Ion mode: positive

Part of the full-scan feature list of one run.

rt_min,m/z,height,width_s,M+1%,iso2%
0.72,151.039,1.4e2,4,-,-
0.72,383.938,1.3e2,4,-,-
0.72,414.895,1.1e2,4,-,-
0.72,201.981,1.1e2,3,-,-
0.72,270.955,8.5e1,3,-,-
0.72,524.914,7.9e1,4,-,-
0.72,610.898,7.2e1,4,-,-
0.72,269.958,6.5e1,3,-,-
0.72,110.267,5.9e1,3,-,-
0.72,557.873,5.7e1,3,-,-
0.72,496.916,5.5e1,4,-,-
0.72,754.879,5.3e1,3,-,-
0.72,256.947,5.3e1,5,-,-
0.73,110.000,7.9e2,3,-,-
0.73,111.013,2.9e2,5,-,-
0.73,128.023,1.4e2,5,-,-
0.73,231.931,9.8e1,4,-,-
0.73,129.041,8.1e1,3,-,-
0.73,444.842,8.1e1,4,-,-
0.73,412.930,7.2e1,3,-,-
0.74,225.994,2.0e2,4,-,-
0.74,224.998,1.9e2,4,-,-
0.76,322.871,4.0e2,2,-,-
0.78,460.775,1.5e2,3,-,-
0.78,190.917,1.4e2,3,-,-
0.78,276.881,9.9e1,3,-,-
0.79,542.742,4.2e2,3,-,-
0.79,544.739,2.0e2,3,-,-
0.79,632.665,1.8e2,3,-,-
0.79,618.682,1.1e2,2,-,-
0.79,290.852,2.6e3,3,5,32
0.79,206.887,1.6e3,3,-,-
0.79,122.926,9.6e2,4,-,-
0.79,208.891,4.7e2,3,-,-
0.79,458.778,3.7e2,3,-,-
0.79,124.927,1.8e2,4,-,-
0.79,792.582,7.6e1,3,-,-
0.80,450.753,8.1e1,2,-,-
0.81,208.977,1.2e3,2,-,-
0.82,204.876,2.8e2,3,-,-
0.83,185.037,5.5e2,3,-,-
0.83,171.021,3.4e2,2,-,-
0.83,175.123,2.3e2,2,-,-
0.83,105.114,7.7e1,3,-,-
0.85,186.025,1.5e2,2,-,-
0.85,258.117,8.7e1,3,-,-
0.85,148.061,5.1e2,3,-,-
0.85,130.050,4.4e2,4,-,-
0.85,174.898,1.3e2,5,-,-
0.85,102.057,1.1e2,3,-,-
0.85,310.830,7.1e1,3,-,-
0.86,147.080,3.0e2,4,-,-
0.86,215.023,1.7e2,3,-,-
0.86,203.060,7.8e1,4,-,-
0.87,219.032,1.8e2,5,7,-
0.88,249.045,6.6e1,4,-,-
0.90,293.068,7.2e2,2,-,-
0.90,138.057,3.1e2,3,-,-
0.91,116.070,5.0e2,3,-,-
0.92,543.139,5.7e2,3,-,-
0.92,276.125,5.1e2,2,-,-
0.92,335.071,3.7e2,3,-,-
0.92,325.120,3.3e2,3,-,-
0.92,490.188,3.2e2,3,-,-
0.92,489.203,1.9e2,3,-,-
0.92,123.059,1.2e2,2,-,-
0.92,545.139,8.0e1,3,-,-
0.92,525.164,6.4e1,2,-,-
0.92,527.161,5.7e1,3,-,-
0.93,348.076,8.8e2,2,16,-
0.93,127.042,1.6e2,3,-,-
0.93,707.223,1.5e2,3,-,-
0.93,503.217,1.4e2,3,-,-
0.93,544.150,1.4e2,3,-,-
0.93,247.049,1.2e2,9,-,-
0.93,161.095,1.1e2,3,-,-
0.93,1407.447,1.1e2,3,-,-
0.93,643.190,7.7e1,4,-,-
0.94,381.070,3.5e3,3,-,-
0.94,382.088,8.3e2,5,-,-
0.94,365.111,6.7e2,3,15,-
0.94,383.087,6.5e2,4,-,-
0.94,723.206,5.0e2,2,31,-
0.94,643.176,1.0e2,4,-,-
0.94,613.170,9.1e1,3,-,-
0.94,739.162,6.1e1,3,-,-
0.94,738.158,5.9e1,4,-,-
0.95,460.211,3.8e2,3,22,-
0.95,476.175,8.0e1,4,-,-
0.95,797.152,6.8e1,4,-,-
0.96,118.088,3.1e2,3,-,-
0.97,277.037,1.7e2,5,-,-
0.97,280.950,1.2e2,3,-,-
0.97,517.016,1.1e2,8,-,-
0.97,585.120,5.2e1,3,-,-
0.98,227.022,7.9e1,3,-,-
0.99,169.016,5.0e1,4,-,-
1.10,247.049,6.3e1,3,-,-
1.21,148.064,5.0e1,14,-,-
1.23,276.125,6.6e1,4,-,-
1.32,118.088,2.7e2,3,-,-
1.33,348.075,8.5e2,3,-,-
1.33,364.072,1.0e2,2,-,-
1.33,161.095,6.8e1,3,-,-
1.33,356.163,5.2e1,4,-,-
1.34,185.012,8.1e1,4,-,-
1.38,263.020,5.6e1,5,-,-
1.42,133.035,9.7e1,6,-,-
1.43,150.062,1.5e2,6,9,-
1.45,348.075,5.4e1,4,-,-
1.49,242.995,2.2e2,5,-,-
1.49,169.016,2.0e2,5,-,-
1.49,449.982,7.3e1,4,-,-
1.49,227.023,6.6e1,3,-,-
1.49,143.037,5.6e1,5,-,-
1.49,125.028,5.1e1,4,-,-
1.51,393.992,2.5e2,4,-,-
1.51,129.021,2.2e2,5,-,-
1.51,437.983,2.2e2,5,-,-
1.51,111.011,7.4e1,4,-,-
1.51,157.016,7.1e1,6,-,-
1.52,139.006,1.9e2,5,-,-
1.52,438.989,1.6e2,5,-,-
1.52,230.996,8.2e1,4,-,-
1.52,215.023,5.5e1,5,-,-
1.55,337.097,1.6e2,5,33,-
1.79,123.046,3.2e2,5,11,-
1.81,322.091,4.2e2,3,31,-
1.81,643.180,3.0e2,3,25,16
1.81,514.140,8.0e1,4,-,-
1.81,130.054,6.8e1,3,-,-
1.83,332.140,2.0e2,3,-,-
1.84,113.036,7.0e1,5,-,-
1.84,229.158,6.6e1,5,-,-
1.85,229.162,6.1e1,7,-,-
1.87,101.025,1.3e2,6,-,-
1.87,147.049,8.6e1,6,-,-
1.87,119.053,5.5e1,6,-,-
1.88,182.081,6.7e2,4,-,-
1.88,613.169,4.6e2,3,-,-
1.88,165.056,4.5e2,8,-,-
1.88,307.084,3.6e2,5,29,-
1.88,136.078,2.6e2,5,-,-
1.88,183.089,9.7e1,5,-,-
1.88,308.091,8.4e1,3,-,-
1.88,166.065,7.6e1,4,-,-
1.88,355.082,6.3e1,3,-,-
1.88,615.166,6.2e1,3,-,-
1.89,307.087,3.3e2,5,32,-
1.89,484.126,1.1e2,3,-,-
1.89,408.006,6.8e1,4,-,-
1.89,289.982,5.5e1,5,-,-
1.89,346.064,1.1e2,3,-,-
1.95,132.101,5.2e2,6,-,-
1.95,348.079,2.8e2,3,-,-
1.95,133.110,5.9e1,4,9,-
1.98,269.115,3.1e2,3,-,-
1.98,136.065,2.8e2,3,-,-
2.05,132.097,6.3e2,2,-,-
2.05,152.061,1.1e2,3,-,-
2.05,133.109,8.2e1,4,19,-
2.11,346.121,1.2e2,3,-,-
2.12,334.168,6.6e1,3,-,-
2.16,229.159,9.7e1,3,-,-
2.18,261.150,8.2e1,3,-,-
2.20,568.146,7.5e1,4,-,-
2.26,160.081,5.7e1,3,-,-
2.27,203.141,1.0e2,3,-,-
2.30,538.139,1.3e2,4,23,-
2.39,217.161,7.1e1,2,-,-
2.42,321.102,5.7e1,2,-,-
2.55,167.095,2.2e2,3,-,-
2.55,121.088,1.9e2,3,-,-
2.55,131.053,1.1e2,3,-,-
2.55,103.057,5.5e1,3,-,-
2.55,149.065,6.3e1,4,-,-
2.60,434.168,6.7e1,5,-,-
2.60,368.105,6.3e1,3,-,-
2.67,281.155,1.7e2,3,-,-
2.67,158.966,8.3e1,69,-,-
2.71,220.120,4.4e2,2,-,-
2.71,308.099,9.1e1,3,-,-
2.71,221.129,7.3e1,3,-,-
2.74,279.142,5.5e1,5,-,-
2.77,308.099,1.0e2,3,-,-
2.85,219.054,1.2e2,3,11,-
2.85,233.153,9.5e1,2,-,-
2.86,203.142,1.2e2,3,-,-
2.89,231.176,6.4e1,2,-,-
2.91,474.183,4.6e2,4,33,-
2.93,319.146,7.9e1,3,-,-
2.93,335.119,6.2e1,3,-,-
3.04,298.103,8.5e1,3,-,-
3.10,235.149,2.8e2,4,-,-
3.10,229.159,8.4e1,8,-,-
3.12,265.162,5.2e1,3,-,-
3.14,448.201,6.3e2,3,24,-
3.19,205.100,4.8e2,4,-,-
3.19,146.063,7.5e1,2,-,-
3.22,307.174,9.8e1,4,-,-
3.23,267.141,5.5e1,3,-,-
3.26,561.250,2.5e2,3,23,-
3.29,420.151,5.3e1,4,-,-
3.33,261.148,7.1e1,4,-,-
3.35,231.175,2.2e2,3,-,-
3.36,730.175,8.5e1,4,-,-
3.51,611.175,1.4e2,4,-,-
3.54,743.213,8.5e1,3,-,-
3.54,347.138,8.3e1,2,-,-
3.54,117.093,6.3e1,3,-,-
3.54,163.100,5.9e1,3,-,-
3.55,702.213,6.9e1,3,-,-
3.55,127.078,5.6e1,4,-,-
3.56,438.201,1.3e2,3,-,-
3.59,582.162,2.4e3,3,24,6
3.59,563.145,1.7e2,5,33,-
3.59,580.159,1.6e2,5,-,-
3.59,1741.456,1.5e2,2,-,-
3.59,608.116,8.4e1,4,53,-
3.59,1215.237,8.1e1,4,-,-
3.60,563.150,1.8e2,4,31,-
3.60,613.146,1.2e2,4,-,-
3.60,579.142,1.0e2,3,-,-
3.60,607.611,6.5e1,3,-,-
3.61,436.184,7.7e1,11,-,-
3.63,438.199,1.3e2,3,-,-
3.64,177.057,1.1e2,4,-,-
3.65,449.115,1.4e2,3,-,-
3.66,467.128,1.4e2,3,-,-
3.68,147.050,5.5e1,3,-,-
3.70,401.166,8.8e1,3,-,-
3.77,595.175,2.5e2,4,37,-
3.78,265.160,1.2e2,2,-,-
3.80,581.139,6.1e3,5,-,-
3.80,582.162,2.3e3,7,26,-
3.80,406.171,1.2e2,9,-,-
3.80,293.124,1.0e2,2,-,-
3.80,1214.229,8.6e1,2,-,-
3.80,597.154,5.6e1,5,-,-
3.80,680.077,5.5e1,3,-,-
3.81,579.144,9.6e1,7,-,-
3.83,727.216,8.9e1,3,-,-
3.84,408.185,1.5e2,3,-,-
3.84,406.176,1.1e2,12,-,-
3.85,613.152,1.4e2,7,-,-
3.85,584.168,1.2e2,3,-,-
3.85,1215.224,8.3e1,6,-,-
3.85,634.066,6.9e1,4,-,-
3.85,635.082,5.7e1,3,-,-
3.86,1161.312,3.6e2,4,61,24
3.86,563.145,2.1e2,6,-,-
3.86,580.151,1.9e2,7,-,-
3.86,1741.456,1.1e2,3,-,-
3.86,564.156,7.4e1,6,-,-
3.86,608.113,7.3e1,6,-,-
3.87,1145.317,1.7e2,2,62,-
3.88,566.166,1.9e3,3,25,5
3.90,723.102,6.6e1,3,-,-
3.92,665.085,1.2e2,5,-,-
3.92,1831.478,1.2e2,3,-,-
3.92,612.175,3.9e3,3,23,-
3.92,449.114,3.5e2,3,24,-
3.92,1221.331,3.1e2,3,60,-
3.92,610.166,2.2e2,4,-,-
3.92,643.166,1.6e2,4,-,-
3.92,609.148,1.3e2,3,-,-
3.92,627.160,6.4e1,3,-,-
3.93,664.086,1.4e2,5,-,-
3.93,1274.241,1.1e2,3,99,-
3.94,515.149,9.7e1,3,-,-
3.97,757.226,9.1e1,4,52,-
3.97,640.288,7.1e1,3,-,-
3.97,422.169,7.6e1,3,-,-
3.98,291.183,8.0e1,3,-,-
3.99,595.177,5.7e2,3,29,-
3.99,581.160,2.8e2,7,28,-
4.00,337.064,1.2e2,5,-,-
4.02,209.159,1.0e2,4,-,-
4.02,442.138,5.8e1,2,-,-
4.03,652.819,1.5e2,4,-,-
4.05,566.167,1.7e3,3,24,4
4.05,245.193,2.3e2,3,-,-
4.06,547.151,1.7e2,3,32,-
4.08,340.079,7.6e2,4,-,-
4.08,730.054,2.1e2,3,62,-
4.08,677.145,1.2e2,3,-,-
4.08,1069.134,1.2e2,2,-,-
4.08,438.005,1.0e2,4,-,-
4.08,1407.206,9.3e1,3,42,-
4.09,612.178,7.3e1,3,-,-
4.10,610.271,6.9e1,4,-,-
4.11,450.119,7.7e2,3,26,-
4.11,448.106,1.1e2,3,-,-
4.11,431.108,9.8e1,3,-,-
4.14,773.199,1.9e2,3,-,-
4.14,774.211,8.7e1,2,-,-
4.14,618.079,7.9e1,3,55,-
4.14,592.122,5.4e1,4,-,-
4.15,566.166,2.5e3,4,25,5
4.15,1129.324,1.8e2,3,-,-
4.15,1693.469,1.0e2,3,-,-
4.16,547.151,2.8e2,4,29,-
4.16,1182.248,9.3e1,4,99,-
4.16,664.085,5.6e1,3,-,-
4.16,593.137,5.0e1,4,-,-
4.23,757.226,5.8e1,5,-,-
4.28,596.178,3.5e3,4,24,-
4.28,433.118,4.0e2,3,-,-
4.28,1242.253,1.6e2,3,75,-
4.28,1837.423,5.1e1,4,-,-
4.29,648.088,1.6e2,4,-,-
4.29,649.095,1.3e2,4,-,-
4.29,434.130,8.7e1,4,-,-
4.33,611.174,7.3e1,5,32,-
4.34,480.230,7.2e2,3,28,-
4.36,741.212,7.1e1,4,-,-
4.37,536.235,5.1e1,6,-,-
4.38,758.210,4.0e3,3,24,6
4.38,565.164,2.6e2,3,25,-
4.38,179.074,9.4e1,3,-,-
4.38,756.212,8.0e1,5,-,-
4.39,755.201,6.4e1,4,-,-
4.40,1544.411,5.8e1,3,-,-
4.41,787.219,5.4e3,3,34,10
4.41,626.190,3.6e3,4,25,6
4.41,463.130,2.2e2,3,28,-
4.41,1411.394,1.1e2,2,-,-
4.41,1302.286,7.5e1,3,-,-
4.42,482.245,4.1e2,3,-,-
4.42,1303.273,6.4e1,3,-,-
4.43,678.099,1.1e2,4,-,-
4.43,679.106,9.9e1,5,-,-
4.45,579.185,5.8e1,4,-,-
4.46,480.229,6.1e2,3,27,-
4.47,158.966,7.9e1,33,-,-
4.47,611.175,6.5e1,15,-,-
4.49,736.752,5.9e1,4,117,-
4.51,801.225,9.2e1,3,40,-
4.51,483.253,7.6e1,4,-,-
4.52,653.143,1.6e2,2,-,-
4.52,715.154,8.6e1,4,36,-
4.52,801.241,7.1e1,4,-,-
4.52,683.153,1.1e3,3,29,-
4.53,579.188,6.0e1,6,-,-
4.54,279.175,1.5e2,3,-,-
4.55,433.119,5.5e2,3,24,-
4.58,757.208,2.6e2,4,-,-
4.58,787.220,2.2e2,4,39,-
4.60,461.769,7.9e1,3,-,-
4.63,581.155,6.2e1,4,-,-
4.63,339.077,4.1e2,3,21,-
4.64,669.178,1.2e2,3,32,-
4.64,520.206,9.8e1,4,-,-
4.65,503.199,7.9e2,3,32,-
4.65,311.134,2.4e2,3,21,-
4.65,593.159,2.3e2,3,-,-
4.65,341.144,2.0e2,3,22,-
4.65,323.135,1.7e2,3,22,-
4.65,538.239,1.2e2,4,-,-
4.65,358.150,8.8e1,3,-,-
4.66,757.208,8.8e2,3,37,-
4.67,609.190,8.2e1,4,-,-
4.68,147.046,1.4e2,3,-,-
4.71,463.130,5.7e2,3,26,-
4.72,158.963,8.4e1,6,-,-
4.73,449.113,5.0e2,4,-,-
4.74,831.252,5.2e1,3,-,-
4.74,339.081,1.6e2,4,-,-
4.74,655.195,8.2e1,3,-,-
4.76,479.125,1.7e2,3,31,-
4.76,158.966,9.6e1,20,-,-
4.77,577.169,8.4e1,11,-,-
4.82,577.162,9.4e1,3,-,-
4.83,147.047,6.6e1,4,-,-
4.84,801.228,8.0e3,4,34,9
4.85,741.207,6.2e3,3,34,9
4.85,177.059,5.8e1,6,-,-
4.86,772.227,4.4e3,5,24,6
4.86,493.140,6.2e2,4,30,-
4.86,331.085,6.1e2,3,23,-
4.86,744.216,1.5e2,4,-,-
4.88,770.220,7.3e1,4,-,-
4.90,385.134,8.0e1,5,-,-
4.90,509.136,6.1e1,4,-,-
4.90,655.195,3.5e2,2,36,-
4.91,347.081,1.3e2,3,-,-
4.94,207.070,9.0e1,4,-,-
4.95,677.225,5.3e1,4,-,-
4.96,567.185,7.0e1,3,-,-
4.98,182.193,7.9e1,4,-,-
4.99,671.198,1.0e2,5,-,-
5.00,700.192,5.2e1,3,-,-
5.02,641.207,1.8e2,4,-,-
5.03,639.199,2.1e3,3,-,-
5.03,594.276,6.6e1,15,-,-
5.03,569.325,6.5e1,4,-,-
5.03,371.215,5.3e1,3,-,-
5.04,655.192,6.8e1,3,-,-
5.06,609.188,1.8e2,4,37,-
5.08,509.142,7.6e1,3,-,-
